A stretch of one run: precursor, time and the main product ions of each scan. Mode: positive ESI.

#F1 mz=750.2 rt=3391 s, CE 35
742.8:999 732.4:237 731.4:512 703.9:818 441.5:200 379.4:573

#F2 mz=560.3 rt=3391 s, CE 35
525.0:408 518.9:999 515.9:382 515.2:399 513.3:507 509.6:201 501.7:737 480.4:424 422.3:295 303.0:357

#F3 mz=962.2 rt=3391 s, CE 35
947.1:200 915.2:999 786.0:118

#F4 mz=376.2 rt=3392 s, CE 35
359.0:299 358.1:196 341.0:291 340.0:286 327.3:999 323.2:197 301.3:463 287.3:309 247.4:185 241.4:361 205.0:151 189.2:148 171.0:256 161.3:123

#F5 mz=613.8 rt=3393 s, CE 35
595.6:537 578.1:242 576.9:283 570.4:999 567.4:361 422.6:782

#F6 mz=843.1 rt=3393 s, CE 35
835.2:999 820.6:136 806.6:168 661.8:105

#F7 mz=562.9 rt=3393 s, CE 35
545.7:476 544.2:140 489.4:999 463.2:114 443.9:377

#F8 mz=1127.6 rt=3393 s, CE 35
456.2:999

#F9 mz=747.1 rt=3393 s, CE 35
732.4:673 729.0:999

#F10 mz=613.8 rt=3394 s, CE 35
596.5:999 594.8:353 587.3:480 578.6:400 575.7:322 542.3:175 534.8:460 513.1:361 500.4:237 496.1:544 411.4:260 400.6:262 294.7:248 195.2:288

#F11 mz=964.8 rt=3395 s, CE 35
964.7:362 947.1:447 694.9:122 542.5:999

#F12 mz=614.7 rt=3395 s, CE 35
596.6:300 480.3:594 211.2:999

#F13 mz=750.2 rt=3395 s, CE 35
530.3:999

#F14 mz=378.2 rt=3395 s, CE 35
361.0:999 360.1:484 343.2:111 342.6:220 337.3:72 329.2:275 304.0:76 289.0:384 269.4:79 255.1:84 215.7:81 179.3:195 157.2:69 144.9:211

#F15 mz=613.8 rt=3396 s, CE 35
596.0:999 595.3:873 578.5:196 571.7:230 499.1:383 463.6:415 461.1:609 454.9:392 417.3:493 398.7:230 377.2:566 369.3:490 314.1:954

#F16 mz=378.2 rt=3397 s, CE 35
362.4:224 361.1:999 360.4:848 359.4:219 342.9:654 341.4:193 329.0:224 315.1:246 216.1:319 214.9:138 184.9:157 154.8:144 144.8:194 133.1:148

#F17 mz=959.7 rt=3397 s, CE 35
562.2:575 491.8:999

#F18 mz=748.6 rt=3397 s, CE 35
702.7:999 685.4:374

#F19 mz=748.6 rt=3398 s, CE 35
748.7:449 734.6:834 705.1:124 645.2:999 635.2:299 627.0:79 621.2:557 343.4:217

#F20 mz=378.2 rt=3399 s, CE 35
361.0:999 360.2:328 347.1:151 343.5:114 333.4:88 329.2:192 317.6:424 250.2:287 232.2:76 215.1:120 155.2:114 145.0:125 140.8:89 126.9:76

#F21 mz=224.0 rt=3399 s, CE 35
208.3:49 207.1:279 206.1:26 200.8:23 188.0:56 182.9:999 175.1:34 138.9:30

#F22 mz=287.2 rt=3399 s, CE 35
270.2:78 269.1:999 255.2:58 251.3:134 243.1:55 235.1:141 231.2:77 228.1:87 227.1:85 225.2:43 199.0:215 174.9:57 125.1:55 99.7:57

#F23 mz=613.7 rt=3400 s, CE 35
596.0:527 595.3:999 572.4:191 561.9:463 485.1:324 359.3:242 349.3:194 256.3:458

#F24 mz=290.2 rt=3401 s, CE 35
273.2:999 272.5:622 258.9:199 255.1:141 248.9:54 246.2:113 241.1:154 239.3:218 230.2:80 226.8:86 187.1:54 175.0:109 144.4:141 133.2:63

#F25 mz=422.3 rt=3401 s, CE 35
405.1:322 403.8:497 391.2:724 387.4:736 386.4:472 373.2:722 369.2:285 351.5:999 337.5:548 301.2:251 283.5:364 261.1:280 198.5:244 191.3:280

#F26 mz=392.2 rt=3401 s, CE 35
375.3:288 361.0:210 356.4:523 343.4:350 303.1:552 284.9:231 280.0:999 278.9:183 272.7:163 184.9:449 166.9:893 157.1:232 154.8:244 150.0:617

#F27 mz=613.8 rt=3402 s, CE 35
613.7:157 595.8:454 588.3:362 572.3:319 569.2:999 568.1:210 567.0:146 529.4:250 485.9:93

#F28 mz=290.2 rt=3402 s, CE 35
272.8:999 259.3:33 255.1:168 254.3:75 249.0:53 246.4:26 237.6:32 232.9:40 226.6:64 219.3:26 216.0:24 201.1:31 169.1:122 99.1:22

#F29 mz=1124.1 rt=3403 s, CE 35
422.4:999

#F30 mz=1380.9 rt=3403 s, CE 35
1380.5:999

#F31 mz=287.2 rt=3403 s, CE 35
278.4:124 277.8:82 269.3:999 267.2:116 251.1:62 246.1:286 240.1:99 233.3:75 227.1:269 223.2:149 203.2:81 183.1:150 175.1:49 95.0:64

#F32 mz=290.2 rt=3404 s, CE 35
273.0:999 272.4:800 271.4:172 259.0:151 255.0:637 244.9:122 241.1:239 227.2:147 226.0:164 205.3:105 185.0:101 169.0:87 151.1:90 141.2:193

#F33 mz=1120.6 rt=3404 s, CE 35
1103.3:276 1048.9:492 363.1:999

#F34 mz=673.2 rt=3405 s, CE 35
655.1:999 640.2:943 632.0:415 520.9:493 455.1:127 438.1:259 329.3:534 307.1:215

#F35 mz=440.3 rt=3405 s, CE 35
423.3:263 422.4:390 387.5:999 381.8:316 317.2:400 253.2:544 179.2:481

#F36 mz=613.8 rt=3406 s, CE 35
605.1:667 596.0:679 592.5:378 578.0:638 440.2:348 421.2:538 388.7:999

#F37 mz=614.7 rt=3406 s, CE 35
596.4:315 578.2:381 568.2:999 554.2:291 551.7:567 503.3:476 407.3:312 183.2:739

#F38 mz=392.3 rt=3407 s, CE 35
374.4:357 343.1:595 325.1:222 299.3:161 287.3:148 280.1:577 278.8:281 261.4:186 260.5:232 168.0:210 166.7:247 150.2:103 149.0:999 121.1:175

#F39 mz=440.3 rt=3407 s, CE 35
431.7:188 425.8:162 423.5:246 422.3:525 405.2:177 404.5:178 394.4:999 393.7:266 380.8:158 295.2:186 283.2:357 277.1:341 252.9:217 237.5:163

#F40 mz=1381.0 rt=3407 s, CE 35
709.3:407 372.8:999

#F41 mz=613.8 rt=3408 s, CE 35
596.5:786 586.0:290 577.4:926 443.6:999 309.0:239

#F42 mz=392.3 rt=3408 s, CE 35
383.1:279 374.3:590 361.2:273 356.9:612 343.3:562 325.1:562 304.0:251 280.2:395 261.4:438 185.1:293 167.0:358 156.5:364 149.7:364 148.9:999

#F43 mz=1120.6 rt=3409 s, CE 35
1055.9:999

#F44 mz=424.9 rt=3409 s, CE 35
407.3:999 405.9:147 398.5:425 378.5:442 363.6:40 352.3:152 337.2:98 331.2:317 297.9:192 224.2:124 152.9:135 145.0:89 138.5:117 122.8:85

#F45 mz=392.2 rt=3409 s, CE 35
374.5:535 357.3:92 329.2:604 304.1:83 279.9:725 279.2:492 260.7:153 240.4:591 183.2:117 171.0:75 167.9:101 167.1:151 150.1:688 148.8:999

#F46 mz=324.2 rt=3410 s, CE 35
268.1:999 212.0:23

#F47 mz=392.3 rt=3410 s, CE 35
375.3:411 374.2:733 368.7:391 356.7:209 343.4:242 328.2:215 279.9:977 279.1:283 261.2:406 192.8:232 167.0:580 150.0:492 148.9:999 145.1:246

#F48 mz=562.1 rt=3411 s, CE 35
544.2:699 536.0:313 520.6:903 475.1:527 471.3:272 453.2:541 435.3:260 345.0:999 274.1:484 252.0:674 235.3:417 179.1:192 168.9:232

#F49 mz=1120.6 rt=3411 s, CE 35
1083.6:686 1026.3:487 989.9:999 647.3:170 522.8:216

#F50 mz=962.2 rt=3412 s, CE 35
962.2:999 946.1:356 930.9:195 717.7:315 422.7:146 403.5:572

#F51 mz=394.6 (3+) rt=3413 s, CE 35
1025.5:608 996.8:335 377.3:999 376.4:786 353.3:173 350.4:172 348.0:485 293.7:164 292.8:277 290.9:179 289.3:303 288.3:217 156.6:202 155.2:242

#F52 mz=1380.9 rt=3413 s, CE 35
1187.2:122 1111.8:183 1099.1:999 671.2:639

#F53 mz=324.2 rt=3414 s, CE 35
268.1:999 212.1:28

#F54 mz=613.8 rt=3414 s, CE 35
596.1:328 585.5:646 496.3:153 456.1:504 216.2:999 170.0:182

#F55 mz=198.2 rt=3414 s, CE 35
180.1:399 156.2:431 125.1:769 121.1:545 113.9:413 108.9:443 106.9:886 97.1:999 95.0:485 92.8:341 86.0:348 83.0:953 81.0:437 70.8:341

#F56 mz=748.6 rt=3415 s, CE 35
748.7:186 739.5:999 711.9:324 708.7:980

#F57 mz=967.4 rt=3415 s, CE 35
950.2:999 949.1:567 926.2:581 805.0:549

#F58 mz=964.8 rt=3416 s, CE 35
955.6:863 637.8:999

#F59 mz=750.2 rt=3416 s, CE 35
598.5:999 520.0:758 420.1:873 215.4:202

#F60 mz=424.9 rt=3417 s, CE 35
407.4:999 389.4:212 384.4:80 367.2:82 339.3:304 309.3:114 267.5:136 265.8:432 253.1:81 185.1:209 127.1:80

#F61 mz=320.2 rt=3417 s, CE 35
320.4:251 310.7:266 303.3:999 302.4:318 292.5:190 289.0:410 271.2:274 257.3:252 245.2:153 211.0:194 201.1:242 184.9:187 122.9:171 97.1:277

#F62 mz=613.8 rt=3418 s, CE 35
490.2:670 477.9:208 265.0:354 193.8:999

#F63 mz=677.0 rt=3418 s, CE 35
659.1:776 632.9:999 610.0:507 271.2:989

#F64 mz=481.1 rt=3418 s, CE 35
462.8:999 453.3:658 440.1:285 417.0:262 407.0:127 381.4:388 380.5:157 378.5:249 361.3:272 315.2:229 139.9:378

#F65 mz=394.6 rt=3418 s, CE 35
392.6:82 376.3:318 364.2:999 358.4:230 337.4:160 309.1:230 289.1:171 275.3:151 266.8:97 183.1:830 140.7:115

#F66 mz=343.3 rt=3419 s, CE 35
333.7:85 326.1:32 325.2:999 312.2:24 308.3:44 301.9:146 283.0:53 278.8:37 269.4:87 257.2:98 205.0:26 187.0:46 172.9:37 131.3:58

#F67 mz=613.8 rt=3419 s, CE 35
597.2:76 534.1:578 396.7:999

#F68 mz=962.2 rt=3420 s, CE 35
888.1:999 882.7:330 840.9:528

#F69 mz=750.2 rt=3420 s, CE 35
731.5:695 643.4:357 578.4:873 577.6:999

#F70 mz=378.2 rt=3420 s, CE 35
360.8:289 343.0:999 329.4:172 327.6:264 309.4:270 306.3:187 289.1:141 169.1:202 161.3:342 153.1:281 144.7:159 141.1:118 137.1:151 124.9:317

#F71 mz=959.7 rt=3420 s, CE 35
912.8:250 900.6:480 716.5:595 508.6:999

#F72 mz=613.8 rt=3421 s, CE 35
578.2:502 576.6:405 555.4:174 533.4:999 517.2:503 505.3:156 383.4:845 355.0:649 309.1:352

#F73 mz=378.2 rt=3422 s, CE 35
361.0:318 360.3:999 351.3:703 343.1:397 334.1:100 289.3:291 283.4:131 279.2:253 265.5:245 237.1:338 231.0:150 229.4:364 216.7:100 137.1:324

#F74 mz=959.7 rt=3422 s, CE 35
880.1:999 724.1:440

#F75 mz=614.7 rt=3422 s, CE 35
596.1:669 588.1:152 457.3:999 438.2:78

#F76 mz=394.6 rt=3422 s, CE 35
377.4:999 376.6:613 375.7:557 364.0:324 359.4:483 351.9:665 350.0:619 347.1:541 344.5:541 335.2:762 307.5:463 301.9:447 184.0:280 177.1:458

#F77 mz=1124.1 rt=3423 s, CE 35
1077.9:807 992.3:999

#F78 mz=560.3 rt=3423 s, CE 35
551.8:272 542.2:999 541.2:186 533.9:553 524.5:258 523.0:196 507.9:426 506.3:197 497.1:576 492.2:194 454.3:346 295.9:377 277.1:253 158.4:899

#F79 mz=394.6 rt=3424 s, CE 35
378.3:327 377.4:999 361.7:144 355.3:143 341.4:452 309.7:177 271.3:611 207.2:372

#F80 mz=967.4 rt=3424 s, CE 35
954.5:685 723.8:999 380.0:109

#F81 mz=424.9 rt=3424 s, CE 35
409.3:130 407.3:999 406.4:402 389.5:774 371.7:206 365.3:192 337.0:138 283.3:118 277.2:130 255.2:158 250.9:279 249.5:162 193.1:165 133.0:155

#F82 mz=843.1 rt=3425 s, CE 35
779.2:830 750.4:670 644.1:833 548.9:999

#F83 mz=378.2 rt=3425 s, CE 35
361.0:999 360.1:517 343.0:779 336.9:386 329.5:511 322.4:381 319.7:241 315.4:357 307.4:365 297.3:263 169.3:249 145.0:679 121.1:245 110.9:343

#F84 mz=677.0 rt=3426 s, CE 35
626.9:999 209.8:808

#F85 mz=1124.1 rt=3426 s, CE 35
1087.8:512 1057.1:852 1041.4:999 992.0:897 895.3:353 502.4:634

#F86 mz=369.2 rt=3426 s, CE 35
351.3:999 333.2:228 328.3:90 327.3:276 291.3:54 283.2:107 239.1:134 237.1:117 235.2:84 225.4:82 199.1:82 161.1:88 116.9:95 100.0:75

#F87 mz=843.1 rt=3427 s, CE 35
828.5:377 824.5:999 818.4:417 816.5:187 807.2:170 630.7:579 521.3:784

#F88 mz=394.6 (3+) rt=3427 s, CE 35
397.1:241 376.6:999 366.7:286 351.6:585 341.2:801 336.3:423 334.6:681 326.1:776 290.2:218 271.2:195 221.3:230 183.0:332 132.1:355

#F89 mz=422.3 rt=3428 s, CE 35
404.6:558 391.1:940 377.4:533 369.4:472 355.2:999 351.5:659 313.3:659 275.3:347 195.0:521 147.1:620 132.9:867 129.9:340

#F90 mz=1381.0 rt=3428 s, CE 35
917.1:999

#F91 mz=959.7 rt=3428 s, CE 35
918.4:209 897.7:999

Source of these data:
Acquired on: LTQ-FT (Thermo Fisher Scientific)
Sample: a blank or control run
Dataset: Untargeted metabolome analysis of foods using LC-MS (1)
